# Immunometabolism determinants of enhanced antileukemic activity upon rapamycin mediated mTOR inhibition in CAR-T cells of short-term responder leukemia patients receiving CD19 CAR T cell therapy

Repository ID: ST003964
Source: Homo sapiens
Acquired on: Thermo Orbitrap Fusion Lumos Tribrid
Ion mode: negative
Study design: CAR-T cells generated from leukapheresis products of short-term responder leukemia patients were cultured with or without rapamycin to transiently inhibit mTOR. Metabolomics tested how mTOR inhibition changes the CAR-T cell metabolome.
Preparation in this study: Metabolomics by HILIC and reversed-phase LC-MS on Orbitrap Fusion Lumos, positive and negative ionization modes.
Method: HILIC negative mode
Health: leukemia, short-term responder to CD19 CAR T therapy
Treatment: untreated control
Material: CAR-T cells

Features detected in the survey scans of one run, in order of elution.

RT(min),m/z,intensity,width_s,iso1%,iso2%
10.86,175.057,5.6e4,4,-,-
10.86,316.083,5.1e4,3,-,-
10.86,231.011,5.0e4,4,-,-
10.86,264.072,4.5e4,2,-,-
10.87,233.074,4.5e5,5,-,-
10.87,172.049,3.1e5,5,-,-
10.87,346.110,2.2e5,4,-,-
10.87,105.074,1.4e5,4,-,-
10.87,261.053,1.3e5,4,-,-
10.87,250.996,9.5e4,4,-,-
10.87,761.181,8.4e4,3,-,-
10.87,149.064,7.4e4,4,-,-
10.87,258.030,6.8e4,5,-,-
10.87,133.060,6.5e4,4,-,-
10.87,229.048,4.8e4,4,-,-
10.87,363.087,4.7e4,4,-,-
10.87,717.216,4.6e4,2,-,-
10.88,565.137,5.0e5,4,-,-
10.88,236.048,3.5e5,4,-,-
10.88,368.091,3.1e5,4,-,-
10.88,324.128,2.0e5,4,-,-
10.88,287.046,1.9e5,4,-,-
10.88,739.199,1.6e5,3,-,-
10.88,96.976,1.5e5,2,-,-
10.88,291.079,1.3e5,3,-,-
10.88,385.069,9.8e4,4,-,-
10.88,254.052,9.4e4,5,-,-
10.88,564.134,8.0e4,4,-,-
10.88,209.029,7.5e4,5,-,-
10.88,542.152,7.5e4,4,-,-
10.88,189.027,6.2e4,5,-,-
10.88,313.061,6.1e4,3,-,-
10.88,256.236,6.0e4,15,-,-
10.88,402.034,5.4e4,4,-,-
10.88,247.053,5.0e4,3,-,-
10.88,419.667,4.6e4,4,-,-
10.88,241.040,4.5e4,5,-,-
10.89,451.098,2.5e5,5,-,-
10.89,85.004,2.4e5,4,-,-
10.89,533.101,1.4e5,5,-,-
10.89,194.906,9.5e4,5,-,-
10.89,647.141,6.4e4,4,-,-
10.89,615.104,6.2e4,2,-,-
10.89,271.030,5.7e4,5,-,-
10.90,98.972,1.5e5,8,-,-
10.90,196.994,1.1e5,2,-,-
10.90,607.194,9.8e4,2,-,-
10.90,156.998,9.7e4,12,-,-
10.90,139.897,6.8e4,44,-,-
10.90,125.900,5.8e4,16,-,-
10.91,433.133,5.5e5,2,-,-
10.91,119.017,5.1e5,8,-,-
10.91,156.912,3.9e5,100,-,-
10.91,172.958,3.4e5,3,-,-
10.91,141.022,2.5e5,20,-,-
10.91,381.125,2.4e5,3,-,-
10.91,515.137,1.9e5,2,-,-
10.91,295.050,1.8e5,2,-,-
10.91,232.925,1.6e5,2,-,-
10.91,264.066,1.1e5,2,-,-
10.91,208.935,1.0e5,2,-,-
10.91,565.105,9.5e4,4,-,-
10.91,201.997,7.5e4,4,-,-
10.91,297.047,6.8e4,2,-,-
10.92,483.101,2.5e5,2,-,-
10.92,141.012,2.4e5,5,-,-
10.92,158.939,2.0e5,24,-,-
10.92,112.923,1.4e5,98,-,-
10.92,402.101,1.0e5,2,41,-
10.92,671.232,6.8e4,5,-,-
10.92,377.100,6.8e4,3,-,-
10.92,294.179,5.0e4,5,-,-
10.93,579.176,3.5e5,4,23,-
10.93,124.122,2.2e5,6,-,-
10.93,286.000,1.5e5,9,-,-
10.93,284.268,1.1e5,100,-,-
10.93,245.984,1.1e5,3,-,-
10.93,232.975,7.0e4,7,-,-
10.94,85.004,3.1e5,5,-,-
10.94,122.976,2.9e5,2,-,-
10.94,757.254,2.2e5,7,-,-
10.94,233.155,1.2e5,114,-,-
10.94,102.020,4.7e4,8,-,-
10.94,173.046,4.7e4,7,-,-
10.95,320.030,5.4e5,4,13,-
10.95,735.272,3.0e5,5,31,16
10.95,239.081,2.2e5,4,-,-
10.95,136.007,1.2e5,5,-,-
10.95,240.083,8.2e4,7,-,-
10.95,335.067,8.0e4,8,-,-
10.95,99.045,6.6e4,5,-,-
10.95,106.075,5.4e4,6,-,-
10.95,201.077,4.9e4,7,-,-
10.96,195.045,4.4e5,4,-,-
10.96,235.023,1.2e5,7,-,-
10.96,99.009,1.1e5,9,-,-
10.96,713.289,9.3e4,4,-,-
10.96,93.973,8.1e4,5,-,-
10.96,165.019,7.2e4,7,-,-
10.96,166.994,6.2e4,40,-,-
10.96,106.981,5.6e4,5,-,-
10.96,81.953,5.5e4,4,-,-
10.96,105.019,4.8e4,7,-,-
10.97,151.078,2.1e5,4,-,-
10.97,79.955,2.1e5,5,-,-
10.97,101.024,1.5e5,12,-,-
10.97,241.062,1.5e5,3,-,-
10.97,111.009,9.9e4,4,-,-
10.97,513.146,9.1e4,6,-,-
10.97,103.004,7.6e4,5,-,-
10.97,207.081,7.6e4,5,-,-
10.97,133.014,6.6e4,3,-,-
10.97,114.921,6.4e4,17,-,-
10.97,193.066,6.4e4,7,-,-
10.97,83.050,5.3e4,5,-,-
10.97,187.061,4.7e4,7,-,-
10.97,175.061,4.3e4,6,-,-
10.98,375.126,5.1e5,7,16,14
10.98,171.066,3.3e5,5,-,-
10.98,75.009,2.9e5,6,-,-
10.98,466.072,2.8e5,5,32,-
10.98,406.051,2.7e5,5,-,-
10.98,131.035,2.2e5,7,-,-
10.98,267.065,2.2e5,9,-,-
10.98,237.593,1.0e5,4,-,-
10.98,421.088,7.9e4,4,-,-
10.98,251.071,7.8e4,35,-,-
10.98,127.076,6.9e4,5,-,-
10.98,337.017,6.7e4,4,-,-
10.98,417.322,4.6e4,8,-,-
10.99,449.175,2.7e5,5,-,-
10.99,235.077,2.2e5,6,-,-
10.99,321.090,1.8e5,9,-,-
10.99,333.079,1.4e5,5,-,-
10.99,101.061,1.1e5,8,-,-
10.99,165.982,7.1e4,9,-,-
10.99,758.257,5.8e4,7,-,-
10.99,152.002,4.7e4,10,-,-
11.00,121.030,1.8e5,33,-,-
11.01,94.981,2.0e5,12,-,-
11.01,471.157,1.0e5,3,-,-
11.01,335.075,1.0e5,3,-,-
11.01,243.010,9.0e4,91,-,-
11.01,96.976,2.6e5,2,-,-
11.01,453.104,2.2e5,2,-,-
11.01,287.052,2.0e5,5,-,-
11.01,115.040,2.0e5,27,-,-
11.01,661.180,1.6e5,3,27,-
11.01,111.020,9.9e4,6,-,-
11.01,305.079,7.3e4,10,-,-
11.01,373.067,6.5e4,4,-,-
11.01,743.182,5.5e4,2,-,-
11.02,483.101,3.9e5,5,19,-
11.02,295.050,3.3e5,4,-,-
11.02,141.020,2.4e5,5,-,-
11.02,565.104,1.7e5,5,19,-
11.02,297.047,1.4e5,5,-,-
11.02,124.007,8.0e4,13,-,-
11.02,273.978,7.0e4,4,-,-
11.02,131.071,6.9e4,92,-,-
11.02,259.073,5.8e4,4,-,-
11.03,124.122,1.8e5,83,-,-
11.03,647.108,6.9e4,3,-,-
11.03,293.079,4.7e4,5,-,-
11.05,87.009,2.5e5,27,-,-
11.05,239.060,6.4e4,58,-,-
11.05,337.059,5.0e4,9,-,-
11.05,114.920,4.3e4,5,-,-
11.06,123.902,1.7e5,98,-,-
11.06,221.031,1.5e5,9,-,-
11.06,332.090,1.1e5,5,-,-
11.06,194.989,9.3e4,28,-,-
11.06,125.900,7.5e4,62,-,-
11.07,98.972,2.7e5,4,-,-
11.07,551.033,1.1e5,11,-,-
11.07,255.056,8.6e4,10,-,-
11.08,116.929,2.6e5,10,-,-
11.08,141.023,2.0e5,11,-,-
11.09,469.029,2.3e5,16,16,7
11.09,116.972,1.7e5,5,-,-
11.09,209.004,7.6e4,25,-,-
11.09,455.014,5.7e4,16,-,-
11.10,141.011,1.7e5,10,-,-
11.11,291.007,1.6e5,25,10,-
11.11,373.011,1.2e5,17,-,-
11.11,224.023,6.7e4,20,-,-
11.12,117.019,1.7e5,4,-,-
11.13,197.963,6.2e4,24,-,-
11.13,522.952,5.9e4,24,-,-
11.14,98.972,3.3e5,4,-,-
11.14,206.060,2.2e5,4,-,-
11.14,143.991,1.9e5,18,-,-
11.14,141.023,1.8e5,20,-,-
11.14,440.949,1.1e5,26,-,-
11.14,157.971,6.4e4,24,-,-
11.14,288.064,6.0e4,4,-,-
11.18,94.981,2.0e5,3,-,-
11.18,141.025,1.6e5,5,-,-
11.18,112.990,4.5e4,10,-,-
11.19,116.973,4.5e5,9,-,-
11.19,119.947,2.4e5,3,-,-
11.19,92.928,2.0e5,2,-,-
11.19,94.925,1.4e5,2,-,-
11.19,362.982,1.0e5,2,-,-
11.19,121.944,7.8e4,5,-,-
11.19,280.979,7.3e4,5,-,-
11.19,330.956,4.8e4,2,-,-
11.21,116.929,3.0e5,7,-,-
11.21,141.011,1.5e5,5,-,-
11.21,440.895,4.4e4,44,-,-
11.21,200.986,8.3e4,10,-,-
11.23,131.035,1.5e5,4,-,-
11.24,358.946,1.7e5,46,-,-
11.27,500.916,4.9e4,44,-,-
11.28,220.076,1.9e5,4,-,-
11.28,141.012,1.3e5,8,-,-
11.29,220.119,4.9e4,4,-,-
11.29,170.044,7.0e4,7,-,-
11.29,358.892,6.3e4,44,-,-
11.29,418.967,6.0e4,45,-,-
11.32,96.976,4.4e5,34,-,-
11.32,115.040,1.7e5,2,8,-
11.33,294.068,1.4e5,4,-,-
11.33,376.071,9.4e4,4,-,-
11.34,212.065,5.5e5,4,6,-
11.34,88.040,5.1e5,4,3,-
11.34,130.062,2.1e5,4,-,-
11.34,283.114,8.7e4,3,-,-
11.34,188.021,5.1e4,4,-,-
11.34,458.075,4.3e4,4,-,-
11.35,116.929,3.3e5,9,-,-
11.35,130.051,1.0e5,11,-,-
11.37,94.981,2.3e5,13,-,-
11.38,300.122,5.5e4,4,-,-
11.43,167.050,2.4e5,5,-,-
11.43,94.981,2.2e5,5,-,-
11.43,141.023,1.1e5,9,-,-
11.44,79.957,1.0e5,4,-,-
11.45,278.043,2.5e5,4,8,-
11.45,367.030,1.5e5,4,18,26
11.45,357.072,1.3e5,3,13,-
11.45,439.075,5.4e4,4,-,-
11.45,409.120,4.9e4,3,-,-
11.45,194.064,4.4e4,3,-,-
11.47,94.925,4.8e5,3,-,-
11.47,288.909,4.3e5,2,-,-
11.47,173.004,2.9e5,2,-,-
11.47,251.024,2.2e5,4,-,-
11.47,252.978,2.2e5,24,-,-
11.47,209.934,2.0e5,2,-,-
11.47,212.927,1.9e5,2,-,-
11.47,118.970,1.4e5,3,-,-
11.47,328.959,1.4e5,23,-,-
11.47,268.901,1.2e5,2,-,-
11.47,130.957,1.2e5,2,-,-
11.47,287.912,1.1e5,2,-,-
11.47,132.953,1.0e5,2,-,-
11.47,364.889,1.0e5,2,-,-
11.47,175.001,1.0e5,2,-,-
11.47,253.021,8.7e4,4,-,-
11.47,346.879,8.6e4,2,-,-
11.47,330.956,7.4e4,22,-,-
11.47,270.898,6.4e4,2,-,-
11.47,295.050,5.9e4,2,-,-
11.47,290.905,5.6e4,3,-,-
11.47,289.908,5.4e4,3,-,-
11.48,115.040,1.7e5,10,6,-
11.49,144.030,4.2e4,4,-,-
11.53,85.004,3.8e5,85,-,-
11.53,94.981,2.4e5,5,-,-
11.53,141.023,1.1e5,9,-,-
11.53,418.913,9.2e4,44,-,-
11.53,338.964,8.2e4,36,16,-
11.53,93.009,7.5e4,9,-,-
11.53,181.029,4.5e4,4,-,-
11.53,194.940,4.4e4,47,-,-
11.55,92.928,2.8e5,3,-,-
11.55,94.925,1.8e5,3,-,-
11.55,165.019,4.2e5,6,7,-
11.56,293.029,5.8e4,29,-,-
11.57,121.030,2.2e5,42,-,-
11.57,88.040,7.0e4,5,-,-
11.57,200.054,6.2e4,12,-,-
11.58,276.943,1.6e5,43,-,-
11.58,170.044,7.8e4,4,-,-
11.59,141.012,9.8e4,8,-,-
11.60,213.017,2.2e5,7,-,-
11.61,154.947,4.5e5,36,-,-
11.61,118.051,1.6e5,12,-,-
11.61,231.028,1.1e5,7,-,-
11.62,173.034,2.1e5,3,-,-
11.62,327.046,9.3e4,4,-,-
11.62,449.065,8.9e4,4,-,-
11.62,259.019,4.5e4,4,-,-
11.65,156.028,2.8e5,6,-,-
11.65,320.034,5.0e4,6,-,-
11.66,74.025,2.6e5,7,-,-
11.68,116.929,4.1e5,21,-,-
11.68,336.910,1.3e5,37,-,-
11.68,396.931,1.1e5,39,18,-
11.68,141.023,9.1e4,19,-,-
11.68,197.994,5.9e4,53,-,-
11.69,94.981,2.4e5,8,-,-
11.69,253.086,1.2e5,5,-,-
11.69,258.957,1.0e5,44,-,-
11.69,282.958,6.5e4,45,-,-
11.70,236.953,1.2e5,46,-,-
11.70,145.014,6.0e4,4,-,-
11.71,323.036,2.2e5,4,8,-
11.72,150.023,4.5e5,4,-,-
11.72,301.053,1.3e5,4,-,-
11.74,336.964,1.3e5,43,16,-
11.74,178.984,5.0e4,80,-,-
11.75,256.961,4.8e5,64,-,-
11.75,254.961,3.8e5,46,-,-
11.75,315.928,7.0e4,28,-,-
11.75,295.005,5.7e4,20,-,-
11.75,434.861,5.2e4,10,28,-
11.75,141.010,5.1e4,7,-,-
11.76,98.972,5.3e5,42,-,-
11.76,374.895,1.3e5,20,21,18
11.76,394.905,4.2e4,29,-,-
11.76,474.854,4.2e4,22,-,-
11.77,314.928,3.3e5,35,-,-
11.77,334.939,1.5e5,32,-,-
11.77,370.869,1.2e5,28,-,-
11.77,414.887,7.5e4,20,-,-
11.77,278.998,7.3e4,47,-,-
11.77,254.907,5.6e4,31,-,-
11.78,381.009,5.9e4,46,-,-
11.78,316.926,5.9e4,27,-,-
11.79,321.049,5.2e4,11,-,-
11.79,290.905,4.3e4,4,-,-
11.81,250.982,4.7e5,20,-,-
11.81,173.004,1.9e5,4,-,-
11.81,268.901,1.0e5,4,-,-
11.81,130.957,9.3e4,3,-,-
11.81,132.953,7.3e4,4,-,-
11.82,292.072,9.4e4,4,-,-
11.82,163.025,6.0e4,17,-,-
11.82,145.067,5.8e4,4,-,-
11.83,128.035,2.8e5,3,9,-
11.83,480.123,1.1e5,5,16,-
11.83,302.101,8.7e4,4,-,-
11.84,398.120,4.5e5,4,13,-
11.84,354.073,1.0e5,5,-,-
11.84,573.220,7.5e4,3,-,-
11.84,484.168,6.4e4,4,24,-
11.85,402.165,3.9e5,3,14,-
11.85,94.981,2.5e5,9,-,-
11.85,218.067,1.3e5,3,-,-
11.85,230.039,1.3e5,6,-,-
11.85,361.074,9.2e4,4,-,-
11.85,248.973,6.5e4,82,-,-
11.85,135.030,5.2e4,30,-,-
11.85,114.028,5.2e4,5,-,-
11.85,141.011,5.2e4,12,-,-
11.85,119.017,5.7e5,26,-,-
11.85,128.035,3.1e5,5,8,-
11.85,131.035,2.2e5,15,-,-
11.85,309.068,1.8e5,8,-,-
11.85,146.059,8.2e4,5,-,-
11.85,303.051,5.6e4,7,-,-
11.85,101.072,4.8e4,5,-,-
11.85,164.039,4.8e4,10,-,-
11.86,397.005,1.0e5,6,19,-
11.86,378.994,5.7e4,7,-,-
11.87,94.981,2.4e5,3,-,-
11.87,161.009,1.4e5,8,-,-
11.87,395.116,7.0e4,5,-,-
11.87,167.044,4.5e4,7,-,-
11.88,203.021,1.7e5,8,-,-
11.88,162.015,1.0e5,8,-,-
11.88,265.021,1.0e5,8,-,-
11.88,205.018,6.6e4,4,-,-
11.89,287.912,9.5e4,3,-,-
11.89,391.071,6.6e4,8,-,-
11.90,272.086,2.1e5,4,9,-
11.91,141.023,7.3e4,12,-,-
11.91,99.009,6.8e4,22,-,-
11.91,145.069,5.2e4,8,-,-
11.92,278.000,3.0e5,11,-,-
11.92,325.125,2.0e5,3,14,-
11.92,355.978,6.0e4,17,-,-
11.92,279.997,4.4e4,10,-,-
11.93,72.993,2.3e5,71,-,-
11.94,284.099,3.3e5,4,9,-
11.94,186.038,1.9e5,7,-,-
11.94,74.025,1.8e5,7,-,-
11.94,242.052,1.7e5,4,-,-
11.94,225.062,1.0e5,4,-,-
11.94,99.009,8.8e4,11,-,-
11.94,221.012,4.9e4,4,-,-
11.95,87.009,3.4e5,58,-,-
11.95,161.046,3.1e5,5,8,-
11.95,222.062,9.1e4,4,-,-
11.95,209.060,7.8e4,4,-,-
11.95,125.024,5.9e4,4,-,-
11.95,278.026,5.2e4,4,-,-
11.95,282.958,4.8e4,29,-,-
